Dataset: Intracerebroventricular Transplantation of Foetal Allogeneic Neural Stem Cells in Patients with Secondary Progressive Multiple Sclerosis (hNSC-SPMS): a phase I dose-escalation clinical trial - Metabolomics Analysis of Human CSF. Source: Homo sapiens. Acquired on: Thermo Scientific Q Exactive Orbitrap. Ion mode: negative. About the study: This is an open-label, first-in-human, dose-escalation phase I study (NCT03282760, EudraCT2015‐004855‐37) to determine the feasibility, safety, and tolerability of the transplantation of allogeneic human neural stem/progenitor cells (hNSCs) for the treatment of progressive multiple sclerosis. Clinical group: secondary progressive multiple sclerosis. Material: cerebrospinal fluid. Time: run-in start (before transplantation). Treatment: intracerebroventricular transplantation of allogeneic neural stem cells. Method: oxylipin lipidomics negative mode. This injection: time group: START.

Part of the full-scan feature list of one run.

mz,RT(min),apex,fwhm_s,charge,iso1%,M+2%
670.6085,0.68,1.9e5,6,-,-,-
244.8694,0.68,1.7e5,2,-,-,-
582.5999,0.68,1.6e5,3,-,-,-
640.5152,0.68,1.5e5,3,-,-,-
612.7247,0.68,3.3e5,6,-,-,-
627.5357,0.68,3.1e5,4,-,-,-
292.8067,0.68,3.0e5,6,-,-,-
194.9724,0.68,3.0e5,6,-,-,-
304.7650,0.68,2.9e5,4,-,-,-
593.5868,0.68,2.8e5,4,-,-,-
530.6312,0.68,2.8e5,5,-,-,-
748.4910,0.68,2.6e5,6,-,-,-
629.5325,0.68,2.5e5,4,-,-,-
248.8034,0.68,2.5e5,3,-,-,-
645.5322,0.68,2.3e5,5,-,-,-
226.8157,0.68,2.2e5,4,-,-,-
392.7066,0.68,1.9e5,4,-,-,-
687.5367,0.68,1.8e5,4,-,-,-
352.7623,0.68,1.4e5,4,-,-,-
246.8062,0.69,3.2e5,4,-,-,-
624.5844,0.69,3.0e5,5,-,-,-
628.5361,0.69,3.0e5,4,-,-,-
690.4851,0.69,2.9e5,4,-,-,-
763.4465,0.69,2.9e5,3,-,-,-
306.7623,0.69,2.8e5,3,-,-,-
624.7364,0.69,2.4e5,5,-,-,-
108.9006,0.69,2.3e5,5,-,-,-
346.7275,0.69,2.2e5,4,-,-,-
597.5809,0.69,2.1e5,3,-,-,-
614.7220,0.69,2.0e5,7,-,-,-
654.5172,0.69,2.0e5,2,-,-,-
745.4488,0.69,1.9e5,3,-,-,-
524.6408,0.69,1.9e5,3,-,-,-
590.5891,0.69,1.8e5,6,-,-,-
160.9850,0.69,1.8e5,2,-,-,-
110.8976,0.69,1.6e5,3,-,-,-
132.8666,0.69,1.2e5,2,-,-,-
764.4439,0.69,3.5e5,4,-,-,-
572.5713,0.69,3.4e5,5,-,-,-
706.4846,0.69,3.1e5,4,-,-,-
275.0539,0.69,3.0e5,9,-,-,-
597.5574,0.69,2.8e5,3,-,-,-
144.9662,0.69,2.8e5,3,-,-,-
598.5560,0.69,2.7e5,3,-,-,-
599.5552,0.69,2.5e5,3,-,-,-
219.0448,0.69,2.4e5,8,-,-,-
398.6948,0.69,2.2e5,3,-,-,-
630.5319,0.69,2.1e5,3,-,-,-
244.8092,0.69,2.0e5,3,-,-,-
550.7717,0.69,1.9e5,5,-,-,-
258.8324,0.69,1.8e5,6,-,-,-
626.7346,0.69,1.5e5,3,-,-,-
224.8188,0.69,1.5e5,3,-,-,-
456.6544,0.70,3.5e5,4,-,-,-
696.4765,0.70,3.5e5,4,-,-,-
237.0018,0.70,3.3e5,3,-,-,-
638.5178,0.70,3.2e5,4,-,-,-
186.9406,0.70,3.1e5,4,-,-,-
110.9246,0.70,3.0e5,5,-,-,-
656.5146,0.70,3.0e5,4,-,-,-
222.9986,0.70,2.9e5,11,-,-,-
658.5114,0.70,2.7e5,3,-,-,-
404.6862,0.70,2.7e5,3,-,-,-
436.7759,0.70,2.7e5,5,-,-,-
316.7910,0.70,2.6e5,5,-,-,-
686.4930,0.70,2.6e5,3,-,-,-
655.5161,0.70,2.6e5,3,-,-,-
587.5736,0.70,2.5e5,5,-,-,-
742.4516,0.70,2.4e5,4,-,-,-
652.5203,0.70,2.2e5,3,-,-,-
728.6433,0.70,2.1e5,9,-,-,-
552.6935,0.70,2.1e5,5,-,-,-
185.9806,0.70,1.8e5,4,-,-,-
247.0307,0.70,1.7e5,5,-,-,-
156.8944,0.70,1.7e5,4,-,-,-
394.8301,0.70,1.4e5,2,-,-,-
685.4937,0.70,3.2e5,2,-,-,-
494.7346,0.70,3.1e5,5,-,-,-
672.6048,0.70,3.1e5,5,-,-,-
194.9848,0.70,3.1e5,6,-,-,-
624.6750,0.70,2.8e5,7,-,-,-
730.5631,0.70,2.7e5,4,-,-,-
187.0371,0.70,2.6e5,7,-,-,-
657.5132,0.70,2.5e5,4,-,-,-
566.7163,0.70,2.5e5,7,-,-,-
752.4375,0.70,2.4e5,3,-,-,-
705.4880,0.70,2.3e5,3,-,-,-
144.9537,0.70,2.3e5,5,-,-,-
622.6779,0.70,2.3e5,7,-,-,-
674.6008,0.70,2.2e5,6,-,-,-
732.5587,0.70,2.2e5,4,-,-,-
219.0334,0.70,2.2e5,6,-,-,-
754.4359,0.70,2.1e5,3,-,-,-
238.9990,0.70,2.0e5,2,-,-,-
198.9592,0.70,2.0e5,3,-,-,-
773.4298,0.70,1.8e5,2,-,-,-
568.7118,0.70,1.8e5,5,-,-,-
262.7840,0.70,1.7e5,3,-,-,-
600.5976,0.70,1.7e5,6,-,-,-
368.8614,0.70,1.5e5,2,-,-,-
